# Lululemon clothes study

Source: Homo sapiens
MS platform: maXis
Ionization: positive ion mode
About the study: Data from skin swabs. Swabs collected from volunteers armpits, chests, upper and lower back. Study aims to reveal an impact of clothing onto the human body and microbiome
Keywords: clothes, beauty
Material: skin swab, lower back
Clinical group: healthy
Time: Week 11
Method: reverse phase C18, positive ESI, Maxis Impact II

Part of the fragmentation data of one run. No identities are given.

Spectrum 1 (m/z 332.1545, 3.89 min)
[
(291.070,144)
(283.107,216)
(245.048,59)
(244.930,177)
(230.972,72)
(216.946,118)
(215.017,170)
(195.140,78)
(149.827,78)
(149.089,196)
(149.059,1000)
(105.032,183)
]

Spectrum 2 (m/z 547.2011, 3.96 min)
[
(545.341,194)
(544.295,266)
(533.036,121)
(530.102,250)
(528.311,161)
(526.523,210)
(489.163,89)
(481.097,282)
(464.118,121)
(420.960,185)
(376.139,153)
(375.051,218)
(365.136,177)
(347.043,185)
(338.106,306)
(338.014,218)
(337.107,1000)
(336.185,258)
(335.226,137)
(321.938,242)
(321.256,194)
(261.116,185)
(247.140,185)
(233.079,314)
(227.059,234)
(199.100,161)
(149.017,210)
(133.970,210)
]

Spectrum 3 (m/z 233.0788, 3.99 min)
[
(233.079,1000)
(215.021,114)
(191.946,52)
(186.071,118)
(105.033,87)
]

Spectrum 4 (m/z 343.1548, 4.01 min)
[
(341.261,330)
(327.129,220)
(326.035,73)
(310.124,55)
(307.157,202)
(307.126,128)
(301.038,239)
(297.157,312)
(289.033,229)
(262.120,284)
(191.127,275)
(174.984,211)
(164.071,275)
(163.075,1000)
(105.026,312)
]

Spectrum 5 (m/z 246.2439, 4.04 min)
[
(230.014,1000)
(229.124,548)
(229.060,774)
(227.088,709)
(212.139,1000)
(204.038,387)
(201.142,807)
(192.189,839)
(151.109,807)
]

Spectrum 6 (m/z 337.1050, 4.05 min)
[
(337.103,1000)
(335.089,105)
(316.135,100)
(279.047,92)
(267.112,172)
(247.167,88)
(233.084,134)
(232.097,117)
(231.221,100)
(227.085,155)
(222.083,96)
(143.089,84)
(136.899,130)
]

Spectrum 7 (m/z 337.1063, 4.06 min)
[
(337.104,1000)
(335.229,58)
(335.177,91)
(321.034,76)
(320.186,91)
(318.079,91)
(317.089,94)
(269.144,64)
(234.937,73)
(213.008,73)
(195.065,61)
(193.076,40)
(191.084,58)
(181.086,73)
]

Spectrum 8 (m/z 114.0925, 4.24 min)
[
(114.156,40)
(114.092,1000)
(114.028,159)
(113.936,113)
]

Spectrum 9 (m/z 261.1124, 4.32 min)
[
(261.110,1000)
(245.074,200)
(242.125,167)
(233.072,142)
(179.030,175)
]

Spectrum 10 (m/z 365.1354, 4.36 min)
[
(365.136,1000)
(363.201,110)
(363.076,110)
(361.708,81)
(350.293,98)
(348.198,110)
(345.020,121)
(337.204,98)
(337.073,208)
(329.178,87)
(315.061,168)
(309.224,133)
(249.156,191)
(247.202,81)
(220.925,92)
(176.947,116)
(163.109,162)
(157.120,150)
(155.159,35)
(133.089,179)
]

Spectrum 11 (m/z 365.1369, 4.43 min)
[
(365.138,1000)
(349.201,115)
(347.183,138)
(337.255,123)
(337.200,200)
(251.109,69)
(243.092,138)
(225.040,169)
(203.027,200)
(202.928,146)
(153.101,238)
]

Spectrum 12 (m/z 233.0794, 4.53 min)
[
(233.082,1000)
(219.073,28)
(215.057,115)
(197.155,129)
(193.157,106)
(101.063,134)
]

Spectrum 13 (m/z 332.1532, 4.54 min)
[
(319.108,169)
(316.098,51)
(312.184,203)
(297.154,102)
(293.077,119)
(247.074,169)
(230.968,220)
(149.061,1000)
(113.059,186)
]

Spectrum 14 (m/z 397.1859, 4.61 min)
[
(397.182,1000)
(383.193,69)
(380.217,79)
(377.082,93)
(361.015,131)
(335.112,34)
(332.224,48)
(328.055,65)
(310.131,155)
(285.078,55)
(277.072,79)
(276.052,69)
(274.071,41)
(273.754,62)
(243.167,65)
(240.133,52)
(207.065,89)
(205.127,127)
(203.096,82)
(201.086,103)
(126.051,93)
]

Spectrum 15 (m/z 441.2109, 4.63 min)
[
(441.211,1000)
(423.361,73)
(405.131,55)
(403.145,145)
(390.770,31)
(352.937,35)
(275.196,93)
(275.064,66)
(273.093,83)
(255.108,59)
(247.083,66)
(246.151,90)
(233.080,100)
(232.948,35)
(231.273,28)
(207.143,55)
(205.156,142)
]

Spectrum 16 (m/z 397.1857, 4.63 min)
[
(397.187,1000)
(395.290,296)
(395.235,204)
(381.041,185)
(337.117,306)
(335.061,157)
(311.143,157)
(289.358,148)
(278.862,120)
(248.867,111)
(189.047,222)
(145.088,324)
(117.092,269)
]

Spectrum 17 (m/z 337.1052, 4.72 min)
[
(337.105,1000)
(335.261,131)
(332.823,48)
(303.188,83)
(239.242,115)
(211.085,79)
(209.137,79)
(189.003,155)
(133.070,159)
]

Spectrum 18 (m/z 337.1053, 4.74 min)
[
(337.104,1000)
(335.217,139)
(335.181,84)
(331.208,80)
(306.122,134)
(292.145,92)
(261.148,105)
(226.114,84)
(175.994,109)
(175.134,126)
(166.060,109)
(151.119,160)
]

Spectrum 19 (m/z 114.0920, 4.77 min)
[
(114.092,1000)
]

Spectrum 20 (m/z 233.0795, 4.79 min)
[
(233.077,1000)
(217.152,134)
(217.111,102)
(199.952,74)
(187.129,60)
(181.015,79)
(160.992,88)
(105.037,190)
(101.054,107)
(95.087,107)
]

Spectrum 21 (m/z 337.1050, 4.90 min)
[
(337.103,1000)
(335.185,43)
(335.127,70)
(317.061,40)
(303.192,67)
(297.168,59)
(268.084,16)
(259.067,43)
(229.074,94)
(224.094,78)
(184.074,75)
(141.095,61)
]

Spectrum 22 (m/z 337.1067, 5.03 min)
[
(337.106,1000)
(335.190,87)
(335.135,58)
(335.077,128)
(322.103,37)
(319.279,78)
(283.065,66)
(279.059,58)
(265.106,78)
(234.081,120)
(233.079,62)
(229.186,83)
(193.011,25)
(191.070,107)
(105.070,78)
]

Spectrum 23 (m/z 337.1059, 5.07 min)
[
(337.104,1000)
(335.189,93)
(334.773,43)
(333.830,37)
(303.032,80)
(301.222,53)
(283.158,60)
(245.068,83)
(235.086,83)
(205.053,97)
(171.031,87)
(159.120,70)
(123.075,103)
]

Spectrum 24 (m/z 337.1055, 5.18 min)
[
(337.106,1000)
(335.221,135)
(335.189,90)
(335.134,115)
(256.298,170)
(250.037,75)
(249.153,145)
]

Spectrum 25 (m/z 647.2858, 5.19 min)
[
(631.257,60)
(626.952,83)
(600.246,83)
(577.107,83)
(555.005,54)
(457.556,57)
(439.206,190)
(438.192,340)
(438.120,86)
(437.366,130)
(437.279,76)
(437.196,1000)
(437.079,63)
(434.261,54)
(393.187,89)
(378.929,70)
(351.006,121)
(337.113,187)
(335.120,76)
(233.164,70)
(233.082,73)
(212.160,86)
(211.144,79)
(155.072,105)
(143.108,67)
(133.105,92)
(119.083,92)
(85.013,54)
]

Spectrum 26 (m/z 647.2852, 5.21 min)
[
(587.033,81)
(585.013,136)
(567.037,114)
(519.517,85)
(467.272,102)
(458.173,85)
(439.200,68)
(438.315,72)
(438.249,93)
(438.198,186)
(437.295,123)
(437.193,1000)
(341.015,59)
(338.097,72)
(337.103,114)
(333.170,102)
(331.850,119)
(318.286,85)
(301.191,89)
(299.176,59)
(291.289,114)
(271.161,140)
(261.042,81)
(255.018,97)
(233.088,102)
(164.856,72)
(157.007,119)
(135.070,140)
]

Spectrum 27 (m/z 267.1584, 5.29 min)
[
(265.148,686)
(251.138,1000)
(249.150,600)
(249.110,514)
(249.003,600)
(248.083,800)
(209.114,972)
(177.138,686)
(173.158,972)
(161.131,429)
]

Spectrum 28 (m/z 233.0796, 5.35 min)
[
(233.079,1000)
(227.037,60)
(217.145,159)
(216.056,78)
(215.992,57)
(207.051,53)
(200.237,49)
(173.085,106)
(96.920,71)
]

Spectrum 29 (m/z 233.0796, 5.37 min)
[
(233.079,1000)
(229.098,252)
(216.036,114)
(198.140,236)
]

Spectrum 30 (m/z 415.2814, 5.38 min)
[
(415.278,1000)
(413.269,208)
(399.088,154)
(369.184,148)
(358.371,107)
(358.280,174)
(357.278,148)
(333.150,121)
(303.032,148)
(260.071,101)
(259.028,195)
(234.037,269)
(231.203,114)
(219.029,174)
(195.135,168)
(195.085,40)
(194.971,141)
(182.156,181)
(166.075,201)
(162.949,161)
(155.079,195)
(147.064,128)
(119.087,369)
]

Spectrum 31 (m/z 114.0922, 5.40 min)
[
(114.092,1000)
(113.930,128)
]

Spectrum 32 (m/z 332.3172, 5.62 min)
[
(332.316,1000)
(317.050,33)
(313.176,42)
(308.905,54)
(285.293,63)
(284.295,245)
(284.030,42)
(231.049,46)
(189.833,13)
(161.002,54)
(150.115,52)
(150.064,44)
(149.058,186)
(122.085,44)
(107.071,61)
]

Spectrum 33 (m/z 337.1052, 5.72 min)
[
(337.105,1000)
(335.229,69)
(335.182,76)
(335.149,113)
(316.980,109)
(279.132,135)
(249.106,120)
(215.018,76)
(196.130,91)
(179.107,95)
(141.074,102)
]

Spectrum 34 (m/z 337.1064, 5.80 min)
[
(337.106,1000)
(335.109,51)
(320.122,54)
(319.026,54)
(311.147,20)
(281.129,59)
(281.089,51)
(268.029,48)
(220.866,79)
(207.057,113)
]

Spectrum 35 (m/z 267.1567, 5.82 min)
[
(267.155,1000)
(247.085,128)
(245.991,142)
(231.063,113)
(231.030,135)
(226.254,199)
(223.138,199)
(221.111,156)
]

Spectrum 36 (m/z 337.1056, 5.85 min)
[
(337.106,1000)
(335.218,39)
(335.185,147)
(332.042,31)
(321.206,17)
(320.100,75)
(291.173,42)
(275.117,44)
(225.115,86)
(185.032,72)
(162.908,61)
(133.057,61)
]

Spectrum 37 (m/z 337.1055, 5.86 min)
[
(337.107,1000)
(335.219,104)
(335.175,114)
(335.058,79)
(319.079,109)
(317.204,144)
(317.172,124)
(312.054,89)
(268.163,173)
(229.014,104)
(203.054,124)
(115.118,94)
]

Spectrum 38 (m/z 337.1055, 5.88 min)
[
(337.106,1000)
(335.187,93)
(241.010,53)
(227.960,90)
(199.986,56)
(191.004,60)
(179.057,70)
(109.104,86)
]

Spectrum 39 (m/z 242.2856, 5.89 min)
[
(226.177,667)
(225.225,694)
(183.165,861)
(134.910,306)
(125.093,861)
(123.119,1000)
]

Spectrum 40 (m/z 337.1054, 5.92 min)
[
(337.104,1000)
(335.186,112)
(319.270,56)
(304.785,84)
(303.104,60)
(285.148,79)
(275.106,93)
(264.243,140)
(220.055,102)
(151.109,70)
(129.053,121)
(115.117,167)
]

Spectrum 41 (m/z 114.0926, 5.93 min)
[
(114.343,74)
(114.091,1000)
(113.967,89)
(113.059,63)
]

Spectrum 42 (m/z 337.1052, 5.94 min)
[
(337.103,1000)
(335.219,86)
(335.186,71)
(315.101,77)
(294.801,71)
(256.038,46)
(223.077,68)
(173.969,68)
(169.198,80)
]

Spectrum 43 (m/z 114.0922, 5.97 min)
[
(114.090,1000)
(101.511,273)
]

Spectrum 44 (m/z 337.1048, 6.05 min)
[
(337.104,1000)
(335.091,76)
(331.205,61)
(320.240,38)
(319.303,55)
(319.221,87)
(311.051,70)
(305.026,90)
(136.118,87)
(117.096,93)
(110.105,108)
(105.035,58)
]

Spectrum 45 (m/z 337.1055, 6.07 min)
[
(337.108,1000)
(335.397,84)
(335.182,84)
(333.995,63)
(319.058,80)
(307.993,84)
(294.182,80)
(287.056,143)
(220.970,97)
(217.006,89)
(197.046,105)
(168.999,110)
]

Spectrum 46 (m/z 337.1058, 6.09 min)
[
(337.107,1000)
(335.182,157)
(319.182,63)
(319.108,87)
(293.281,150)
(278.178,79)
(255.121,106)
(251.043,98)
(224.990,102)
]

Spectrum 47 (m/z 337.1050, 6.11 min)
[
(337.105,1000)
(335.221,104)
(335.179,165)
(335.141,121)
(307.094,104)
(293.174,115)
(292.237,88)
(278.134,148)
(273.214,77)
(255.078,132)
(231.997,93)
(202.055,110)
(193.131,66)
(187.118,99)
(161.824,93)
]

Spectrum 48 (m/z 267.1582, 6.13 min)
[
(267.161,1000)
(251.194,211)
(249.175,174)
(224.942,156)
(197.012,229)
(185.108,174)
(165.091,220)
(143.893,55)
(83.020,183)
(75.085,147)
]

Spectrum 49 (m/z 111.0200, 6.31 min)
[
(108.958,129)
(99.968,143)
(99.013,1000)
(94.944,357)
(88.021,571)
]

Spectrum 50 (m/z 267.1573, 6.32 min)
[
(267.159,1000)
(249.150,219)
(244.983,202)
(202.880,237)
(189.052,351)
(188.111,290)
(137.090,219)
(109.102,193)
(107.085,290)
]

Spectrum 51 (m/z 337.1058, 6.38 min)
[
(337.107,1000)
(333.979,55)
(312.000,114)
(264.836,85)
(262.056,102)
(221.082,93)
(201.018,127)
(96.929,119)
]
